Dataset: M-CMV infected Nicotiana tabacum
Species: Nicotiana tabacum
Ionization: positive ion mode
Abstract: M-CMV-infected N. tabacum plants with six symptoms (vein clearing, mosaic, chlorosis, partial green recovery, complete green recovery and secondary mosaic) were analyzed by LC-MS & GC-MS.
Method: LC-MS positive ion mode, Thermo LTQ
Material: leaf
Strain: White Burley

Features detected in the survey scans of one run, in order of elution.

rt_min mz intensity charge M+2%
0.73 160.1 9.5e4 - -
0.73 111.0 3.5e4 - -
0.73 110.1 3.3e4 - -
0.74 373.3 5.3e4 - -
0.74 113.1 2.3e4 - -
0.74 433.3 3.8e4 - -
0.74 162.2 3.6e4 - -
0.75 222.1 5.4e4 - -
0.75 515.0 2.5e4 1 -
0.75 125.0 2.3e4 - -
0.75 251.1 2.1e4 - -
0.75 308.0 8.6e4 - -
0.75 269.1 4.3e4 - -
0.75 234.2 2.7e4 - -
0.76 255.1 6.4e4 - -
0.76 276.2 4.8e4 - -
0.76 340.0 4.4e4 - -
0.76 385.0 2.8e4 - -
0.76 370.2 2.7e4 - -
0.77 161.1 7.6e4 - -
0.77 291.0 3.7e4 - -
0.77 115.1 3.3e4 - -
0.77 277.2 2.8e4 - -
0.77 369.5 2.4e4 - -
0.78 224.2 3.7e4 - -
0.79 225.1 8.7e4 - -
0.80 274.2 1.2e5 1 -
0.80 184.2 6.0e4 - -
0.80 240.1 3.3e4 - -
0.80 401.8 2.8e4 - -
0.81 248.0 7.4e4 - -
0.82 174.2 1.2e5 - -
0.82 475.0 4.4e4 1 18
0.82 590.0 2.9e4 1 -
0.83 701.9 8.8e4 1 -
0.83 676.9 6.6e4 1 -
0.83 88.0 3.4e4 - -
0.83 816.9 3.3e4 1 18
0.83 277.3 3.8e4 - -
0.83 91.9 3.4e4 - -
0.84 270.3 3.0e4 - -
0.84 143.1 2.7e4 - -
0.85 306.1 3.0e4 - -
0.85 138.0 3.5e4 - -
0.85 293.2 2.3e4 - -
0.86 182.1 6.9e4 - -
0.86 206.2 4.1e4 - -
0.86 190.1 3.5e4 - -
0.86 264.3 3.3e4 - -
0.87 445.0 2.5e4 - -
0.87 101.0 4.5e4 - -
0.87 267.2 3.2e4 - -
0.87 642.1 2.1e4 1 -
0.88 249.1 6.5e4 - -
0.88 256.1 5.8e4 - -
0.88 123.1 3.0e4 - -
0.88 236.2 2.1e4 - -
0.88 436.9 2.0e4 - -
0.89 166.9 5.9e4 - -
0.89 134.2 3.5e4 - -
0.89 285.1 2.3e4 - -
0.89 157.0 6.3e4 - -
0.89 192.1 4.6e4 - -
0.89 162.2 4.5e4 - -
0.89 203.2 3.6e4 - -
0.89 245.2 3.3e4 - -
0.89 193.1 2.4e4 - -
0.89 325.1 2.2e4 - -
0.90 340.1 4.8e4 - -
0.90 247.3 2.8e4 - -
0.91 610.1 2.6e4 1 23
0.91 270.9 8.1e4 - -
0.91 269.8 5.9e4 - -
0.91 209.0 5.9e4 - -
0.92 413.9 2.7e4 1 -
0.92 246.3 2.5e4 - -
0.92 132.1 5.4e4 - -
0.92 263.1 2.4e4 - -
0.93 200.2 3.4e4 - -
0.93 217.1 2.8e4 - -
0.93 278.3 2.5e4 - -
0.94 212.0 4.2e4 - -
0.94 341.3 2.5e4 - -
0.94 284.2 2.4e4 - -
0.94 122.0 2.3e4 - -
0.95 395.1 2.4e4 - -
0.95 269.1 2.2e4 - -
0.96 487.2 8.7e4 1 5
0.96 191.0 5.5e4 - -
0.96 395.9 5.0e4 1 7
0.96 360.9 3.7e4 - -
0.96 234.1 2.6e4 - -
0.97 220.1 5.5e4 - -
0.97 446.2 2.5e4 1 -
0.98 515.4 1.0e5 1 6
0.98 208.0 3.5e4 - -
0.98 233.2 2.5e4 - -
0.99 484.3 5.0e4 1 -
0.99 242.9 4.7e4 - -
1.00 242.1 8.9e4 - -
